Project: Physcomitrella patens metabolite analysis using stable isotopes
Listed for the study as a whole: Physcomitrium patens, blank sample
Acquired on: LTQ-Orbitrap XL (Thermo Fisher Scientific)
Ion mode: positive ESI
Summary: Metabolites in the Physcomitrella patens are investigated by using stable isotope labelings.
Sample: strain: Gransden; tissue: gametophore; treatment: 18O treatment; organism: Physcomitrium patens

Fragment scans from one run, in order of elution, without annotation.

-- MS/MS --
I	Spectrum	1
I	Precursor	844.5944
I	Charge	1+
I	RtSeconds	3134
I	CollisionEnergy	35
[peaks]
313.132   141
323.186   77
361.332   787
389.782   103
451.362   96
471.154   77
475.517   116
491.558   72
499.269   81
513.587   91
515.475   118
519.227   82
532.457   92
547.397   75
553.777   83
563.626   70
573.425   276
599.855   155
639.114   84
647.521   396
665.413   999
667.754   76
715.061   119
757.427   111
773.251   210
809.013   321
825.785   375
826.547   145

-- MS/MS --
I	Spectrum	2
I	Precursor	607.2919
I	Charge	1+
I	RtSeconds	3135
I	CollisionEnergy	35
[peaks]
547.293   999
548.348   418
575.397   62

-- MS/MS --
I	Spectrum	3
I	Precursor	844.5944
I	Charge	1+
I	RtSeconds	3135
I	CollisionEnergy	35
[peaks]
301.230   149
349.134   194
361.342   691
362.339   195
371.942   205
475.513   221
523.433   119
527.493   155
539.483   147
542.519   174
544.459   233
555.497   160
573.468   413
589.279   124
597.621   220
602.737   270
621.468   151
665.252   794
666.262   999
682.708   541
695.412   124
750.643   129
756.400   174
798.453   113
809.474   143
811.881   299
826.767   493
827.744   425

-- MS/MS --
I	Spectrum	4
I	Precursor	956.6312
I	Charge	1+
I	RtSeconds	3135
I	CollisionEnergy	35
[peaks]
342.056   89
393.040   69
483.501   41
490.497   68
505.784   59
559.312   55
561.320   51
567.366   79
597.705   71
609.519   46
615.394   999
663.304   60
667.062   81
676.419   53
685.254   82
703.459   53
718.494   45
726.493   50
727.625   49
773.693   80
789.139   54
814.608   48
822.390   54
871.429   73
878.583   69
903.029   50
919.919   53
937.728   102

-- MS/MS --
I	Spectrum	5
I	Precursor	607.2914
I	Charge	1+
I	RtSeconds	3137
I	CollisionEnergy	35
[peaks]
547.318   999
548.306   382
575.271   53

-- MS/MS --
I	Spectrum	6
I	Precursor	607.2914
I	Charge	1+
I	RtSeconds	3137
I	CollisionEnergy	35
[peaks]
547.333   999
548.315   397
575.307   56

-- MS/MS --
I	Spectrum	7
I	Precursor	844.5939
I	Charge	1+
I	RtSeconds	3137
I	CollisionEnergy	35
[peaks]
267.120   45
359.387   129
361.269   659
363.385   144
441.273   50
457.388   74
469.410   62
518.952   69
523.120   72
527.672   100
536.527   61
555.834   92
573.101   46
606.274   73
643.921   63
647.567   98
665.413   999
682.755   54
711.656   54
755.186   45
758.316   45
775.298   49
776.155   54
791.647   70
809.316   117
825.573   223
826.553   107
827.456   83

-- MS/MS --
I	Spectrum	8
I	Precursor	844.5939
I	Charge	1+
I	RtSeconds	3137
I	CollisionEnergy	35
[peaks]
304.773   287
319.375   190
325.071   160
361.442   272
380.336   150
390.415   141
517.120   202
535.469   144
541.945   360
552.091   310
556.666   179
618.915   256
630.727   175
643.740   172
647.689   323
656.699   144
664.972   521
666.175   999
666.784   282
681.984   370
724.169   157
731.870   152
779.957   260
808.577   211
809.458   167
810.685   156
826.529   241
827.839   300

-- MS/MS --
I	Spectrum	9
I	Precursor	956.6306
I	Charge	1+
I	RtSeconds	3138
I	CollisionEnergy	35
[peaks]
309.336   239
339.143   242
357.370   241
407.490   119
429.273   176
446.915   310
522.652   235
571.771   85
589.376   147
596.679   91
597.436   226
608.968   191
615.041   999
615.673   894
646.066   229
663.439   90
699.492   196
706.792   353
731.724   97
733.033   102
759.735   173
807.823   430
828.408   274
884.908   209
886.025   227
906.412   393
923.388   365
939.140   146

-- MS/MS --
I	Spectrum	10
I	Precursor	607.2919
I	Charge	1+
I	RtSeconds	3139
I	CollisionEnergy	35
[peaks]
547.314   999
548.364   429
549.363   32
575.327   50

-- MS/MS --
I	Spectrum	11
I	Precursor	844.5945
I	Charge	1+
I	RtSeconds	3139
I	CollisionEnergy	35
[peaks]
269.202   55
287.265   74
313.259   96
323.305   43
339.066   37
359.312   31
361.264   999
363.191   62
379.147   60
391.472   39
403.423   44
435.228   36
483.384   36
487.384   90
523.069   40
553.440   42
555.555   67
566.407   71
567.523   63
647.627   194
665.528   883
724.900   41
755.496   36
783.192   54
795.361   79
809.091   202
826.937   274

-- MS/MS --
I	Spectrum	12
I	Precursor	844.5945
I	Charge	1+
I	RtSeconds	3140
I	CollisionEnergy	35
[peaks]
329.164   84
337.325   76
339.130   172
361.368   485
363.126   197
396.234   174
490.365   99
494.697   79
502.422   81
547.549   176
555.567   125
556.789   110
573.576   178
574.645   90
593.574   81
644.603   96
647.793   97
648.645   139
665.552   999
666.571   481
687.503   157
730.505   106
778.618   125
781.580   131
803.129   125
808.863   288
810.293   287
827.438   80

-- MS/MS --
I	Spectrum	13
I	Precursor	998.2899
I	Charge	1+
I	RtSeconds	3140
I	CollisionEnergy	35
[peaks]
281.242   610
355.132   277
371.054   187
417.263   304
428.729   304
445.250   376
503.049   559
517.321   483
540.607   571
586.951   220
622.585   223
631.153   154
674.146   491
689.281   280
701.638   206
704.663   222
743.536   527
807.496   319
816.781   565
867.886   536
897.949   199
912.529   318
921.364   184
948.647   234
951.599   341
962.206   999
963.016   570
980.103   364

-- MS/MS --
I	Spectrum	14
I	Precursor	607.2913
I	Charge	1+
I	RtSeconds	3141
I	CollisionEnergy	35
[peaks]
547.294   999
548.329   384
575.367   53

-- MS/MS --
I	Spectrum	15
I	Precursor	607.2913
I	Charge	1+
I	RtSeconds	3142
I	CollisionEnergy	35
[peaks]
547.400   999
548.292   297
575.261   44

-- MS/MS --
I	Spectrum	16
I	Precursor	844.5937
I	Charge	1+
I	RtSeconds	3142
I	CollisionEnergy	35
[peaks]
269.106   84
279.329   67
285.350   98
289.252   82
352.964   60
361.191   703
363.293   254
365.297   47
377.339   46
421.475   120
427.463   44
555.368   59
573.389   121
581.291   44
647.441   132
660.644   122
664.946   242
665.636   999
677.816   56
698.601   48
720.493   68
729.627   52
785.310   87
790.769   56
797.530   97
809.147   222
825.691   81
827.150   207

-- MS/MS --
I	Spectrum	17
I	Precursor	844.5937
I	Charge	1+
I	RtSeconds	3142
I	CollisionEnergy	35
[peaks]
269.198   199
286.201   93
287.177   247
289.310   146
343.095   107
361.247   364
362.320   111
373.073   89
463.767   95
497.075   86
549.738   148
565.502   164
606.788   137
620.499   92
647.438   150
648.437   138
665.449   999
666.456   268
673.821   149
685.756   108
728.519   132
784.495   127
802.613   111
808.832   123
810.257   214
817.711   202
827.154   152
828.751   139

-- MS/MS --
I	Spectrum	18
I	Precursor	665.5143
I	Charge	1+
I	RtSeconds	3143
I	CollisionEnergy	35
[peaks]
269.213   103
285.256   65
287.306   105
339.137   47
361.314   167
363.292   88
389.266   50
417.202   51
423.428   52
459.432   49
463.418   85
473.428   51
475.408   49
487.440   57
489.147   50
513.392   51
537.466   80
539.500   54
541.405   47
553.341   52
555.567   203
567.412   58
573.483   570
581.533   72
591.592   185
609.411   47
629.565   72
647.475   999

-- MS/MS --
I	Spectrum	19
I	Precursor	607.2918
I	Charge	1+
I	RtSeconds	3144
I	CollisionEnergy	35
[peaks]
547.321   999
548.315   382
575.308   58

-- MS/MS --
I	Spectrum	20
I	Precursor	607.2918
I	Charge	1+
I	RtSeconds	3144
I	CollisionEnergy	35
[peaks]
547.372   999
548.362   335
575.310   49

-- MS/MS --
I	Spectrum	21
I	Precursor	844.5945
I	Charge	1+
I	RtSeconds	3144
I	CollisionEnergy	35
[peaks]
285.242   59
287.179   36
337.330   68
361.281   647
363.360   148
365.362   52
369.338   41
379.143   81
395.290   112
493.406   39
522.948   51
554.115   96
573.385   191
587.566   68
601.338   40
609.611   70
647.489   92
665.424   999
666.039   55
671.250   56
681.516   36
682.844   116
791.286   59
808.076   67
809.212   145
824.916   87
826.494   59
827.103   160

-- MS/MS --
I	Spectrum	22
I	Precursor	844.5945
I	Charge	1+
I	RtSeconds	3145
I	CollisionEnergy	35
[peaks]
285.192   88
287.352   180
357.066   157
361.434   278
362.316   193
364.280   81
380.420   290
395.281   141
407.169   160
517.845   88
521.449   137
522.708   131
523.351   238
553.632   111
591.604   230
606.433   103
615.531   93
629.585   123
630.708   84
648.710   187
665.446   943
666.479   999
735.092   198
758.396   127
766.751   145
787.760   152
791.882   124
810.543   269

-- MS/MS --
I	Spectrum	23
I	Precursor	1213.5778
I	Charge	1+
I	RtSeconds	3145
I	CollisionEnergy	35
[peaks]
426.252   858
784.337   999
1047.964   626

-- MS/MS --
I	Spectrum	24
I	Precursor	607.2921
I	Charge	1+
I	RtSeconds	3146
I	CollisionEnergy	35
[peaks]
547.361   999
548.332   364
575.320   49

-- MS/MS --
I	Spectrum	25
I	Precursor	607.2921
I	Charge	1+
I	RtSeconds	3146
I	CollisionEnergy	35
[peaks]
547.322   999
548.355   466
575.300   53

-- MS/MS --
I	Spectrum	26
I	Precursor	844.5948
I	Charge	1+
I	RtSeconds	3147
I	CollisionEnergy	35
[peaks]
239.028   60
251.217   64
271.204   161
287.275   119
289.104   164
305.371   75
361.303   662
363.315   83
401.228   70
412.951   82
453.422   121
460.118   70
497.050   84
523.313   63
549.519   115
561.597   88
565.088   86
573.320   329
630.276   66
644.156   73
647.496   151
664.193   63
665.523   999
743.672   79
776.645   201
791.537   129
809.539   75
826.933   257

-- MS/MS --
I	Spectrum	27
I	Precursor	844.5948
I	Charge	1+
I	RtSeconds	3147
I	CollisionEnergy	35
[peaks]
241.136   107
272.208   126
333.033   161
361.254   249
362.188   681
365.452   164
539.491   96
543.162   90
556.526   171
573.662   98
575.086   109
588.519   168
617.807   133
648.536   91
653.282   129
657.527   302
659.530   177
666.443   810
676.621   200
682.775   170
777.077   192
785.669   182
808.929   142
809.656   484
813.660   235
826.618   104
827.678   999
828.362   272

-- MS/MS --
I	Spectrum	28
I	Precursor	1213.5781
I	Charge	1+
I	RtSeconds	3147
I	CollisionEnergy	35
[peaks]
648.222   420
791.829   531
1128.194   999

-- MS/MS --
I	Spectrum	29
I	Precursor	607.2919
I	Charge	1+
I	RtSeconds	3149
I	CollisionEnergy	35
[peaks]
547.320   999
548.352   380
575.313   61

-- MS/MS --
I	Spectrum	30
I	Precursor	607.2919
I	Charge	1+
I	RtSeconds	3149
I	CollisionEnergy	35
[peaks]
547.339   999
548.302   480
549.364   36
575.324   56

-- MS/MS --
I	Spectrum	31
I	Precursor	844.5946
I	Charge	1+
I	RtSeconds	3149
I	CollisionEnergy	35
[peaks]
351.064   45
357.369   69
359.009   68
361.318   476
363.322   237
391.456   46
431.727   41
439.177   113
461.144   75
463.481   48
485.422   56
499.544   60
505.456   172
522.545   39
523.315   119
573.474   170
591.640   58
616.057   47
645.559   66
647.389   94
665.356   999
784.994   42
791.581   146
799.589   39
809.417   105
825.795   144
826.747   304
827.457   50

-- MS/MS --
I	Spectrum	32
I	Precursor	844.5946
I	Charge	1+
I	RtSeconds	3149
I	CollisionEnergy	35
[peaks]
285.333   180
286.305   68
288.305   99
361.442   549
391.358   162
411.727   184
427.166   94
500.837   119
523.389   236
545.395   65
557.172   55
586.425   189
596.891   159
607.335   167
648.289   51
648.898   123
657.513   113
665.546   999
666.500   935
672.866   51
682.385   255
763.611   108
768.585   195
799.430   191
810.250   93
825.438   144
826.672   584
827.964   247

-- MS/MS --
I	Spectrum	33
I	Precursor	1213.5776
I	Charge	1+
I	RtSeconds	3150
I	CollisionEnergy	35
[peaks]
528.480   416
613.500   186
1021.355   999
1153.754   673

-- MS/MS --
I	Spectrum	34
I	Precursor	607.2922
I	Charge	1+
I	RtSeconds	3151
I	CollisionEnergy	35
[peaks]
547.289   999
548.326   368
575.307   52

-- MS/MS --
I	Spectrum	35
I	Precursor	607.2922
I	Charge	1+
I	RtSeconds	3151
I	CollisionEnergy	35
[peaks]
547.335   999
548.337   416
549.375   32
575.303   51

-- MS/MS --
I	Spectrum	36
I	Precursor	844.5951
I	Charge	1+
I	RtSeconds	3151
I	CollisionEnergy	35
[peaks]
267.135   58
289.305   107
307.251   74
359.301   133
361.363   775
363.256   92
370.292   54
379.734   62
389.106   65
391.275   92
455.544   73
457.465   93
459.483   73
479.330   109
523.231   64
525.663   63
537.494   140
545.399   81
555.614   98
573.623   314
629.247   69
647.490   269
665.580   999
773.647   80
809.454   497
823.825   70
825.417   153
827.044   331

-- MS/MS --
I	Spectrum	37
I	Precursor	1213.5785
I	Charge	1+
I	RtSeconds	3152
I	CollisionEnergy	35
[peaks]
486.418   827
606.529   999

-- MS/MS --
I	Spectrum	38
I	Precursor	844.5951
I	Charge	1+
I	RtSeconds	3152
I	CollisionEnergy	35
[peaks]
322.718   175
361.196   845
362.159   129
363.368   237
364.431   222
399.846   105
443.441   147
460.276   124
553.489   130
554.322   230
555.906   113
556.912   178
573.429   455
589.504   244
616.413   176
617.620   186
648.021   137
664.933   599
665.593   999
666.363   972
681.946   264
729.490   128
749.449   124
780.539   110
809.566   310
812.260   195
826.089   418
827.676   317

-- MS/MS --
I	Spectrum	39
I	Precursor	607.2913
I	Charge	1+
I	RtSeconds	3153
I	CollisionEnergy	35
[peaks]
547.362   999
548.330   338
575.306   59

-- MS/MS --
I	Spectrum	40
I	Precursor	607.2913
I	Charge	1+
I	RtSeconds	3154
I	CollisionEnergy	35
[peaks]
547.358   999
548.331   467
575.313   53

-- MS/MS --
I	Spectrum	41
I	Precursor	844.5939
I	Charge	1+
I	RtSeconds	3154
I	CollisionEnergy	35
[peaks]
239.183   46
283.302   83
287.171   108
294.950   74
349.312   63
361.381   714
363.061   51
365.438   46
369.360   39
389.187   45
489.076   44
515.291   85
553.327   40
573.497   221
585.480   89
588.447   68
647.336   96
663.608   42
665.405   999
666.039   57
682.471   67
758.568   106
791.226   184
796.740   125
798.748   58
809.307   190
825.667   45
827.245   394

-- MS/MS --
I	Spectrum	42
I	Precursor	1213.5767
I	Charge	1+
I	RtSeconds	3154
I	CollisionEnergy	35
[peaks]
920.955   625
932.123   999
951.542   358

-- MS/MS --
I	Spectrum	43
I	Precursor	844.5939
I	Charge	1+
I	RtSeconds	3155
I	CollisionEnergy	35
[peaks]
300.321   97
307.382   98
361.052   501
362.281   147
377.309   124
447.481   124
469.100   147
523.549   202
539.444   101
559.689   230
574.475   230
590.727   114
601.938   92
607.198   115
609.569   200
647.869   182
653.499   142
656.723   142
664.259   105
665.069   280
666.326   999
724.434   88
747.711   162
767.627   206
810.553   636
826.438   106
827.111   203
828.428   88

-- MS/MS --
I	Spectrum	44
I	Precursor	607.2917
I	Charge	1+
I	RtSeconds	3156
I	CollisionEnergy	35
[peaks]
547.313   999
548.320   360
575.325   59

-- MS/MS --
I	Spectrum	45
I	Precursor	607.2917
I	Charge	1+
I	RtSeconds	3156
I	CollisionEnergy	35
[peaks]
547.369   999
548.360   337
575.309   54

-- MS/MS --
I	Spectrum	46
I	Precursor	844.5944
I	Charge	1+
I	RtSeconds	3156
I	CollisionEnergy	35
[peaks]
240.949   84
282.909   242
333.299   62
337.378   165
351.314   189
361.086   897
361.758   133
422.178   109
431.144   102
457.342   166
475.516   97
483.505   62
573.253   221
581.370   170
587.522   67
594.584   100
629.330   147
647.595   190
665.239   978
665.840   999
686.843   92
749.668   94
755.188   250
795.624   136
809.297   546
825.609   155
826.321   69
827.305   481

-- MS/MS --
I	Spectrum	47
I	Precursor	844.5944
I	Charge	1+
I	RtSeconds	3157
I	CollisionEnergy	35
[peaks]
267.204   119
323.032   102
361.302   246
364.687   108
371.042   87
394.177   134
416.497   95
441.460   97
460.416   114
520.396   116
527.551   108
535.590   131
556.739   142
561.574   88
571.561   98
572.297   373
607.283   114
632.496   96
647.593   249
665.424   999
666.297   714
666.990   104
696.756   126
721.138   103
775.432   260
783.273   111
810.167   336
826.916   285

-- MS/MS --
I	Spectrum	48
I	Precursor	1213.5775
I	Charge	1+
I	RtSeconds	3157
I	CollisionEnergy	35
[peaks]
605.348   115
712.185   148
1015.138   999
1045.412   502

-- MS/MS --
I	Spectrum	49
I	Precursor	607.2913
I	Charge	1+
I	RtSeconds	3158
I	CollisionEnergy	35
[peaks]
547.374   999
548.355   354
575.293   55

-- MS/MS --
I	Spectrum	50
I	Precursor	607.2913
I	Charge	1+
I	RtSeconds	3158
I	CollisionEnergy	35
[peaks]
547.335   999
548.380   403
549.388   33
575.332   57

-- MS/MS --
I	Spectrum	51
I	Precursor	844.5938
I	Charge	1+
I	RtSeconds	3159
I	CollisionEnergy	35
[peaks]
285.278   75
359.173   81
361.222   999
447.540   68
467.420   72
514.215   81
516.912   77
521.230   60
523.398   130
553.360   65
555.590   102
563.128   73
573.325   90
664.935   85
665.554   829
669.421   68
674.456   189
706.674   110
741.339   130
776.367   122
794.505   77
796.558   107
808.428   140
809.452   224
812.559   125
824.772   130
825.620   227
827.270   223
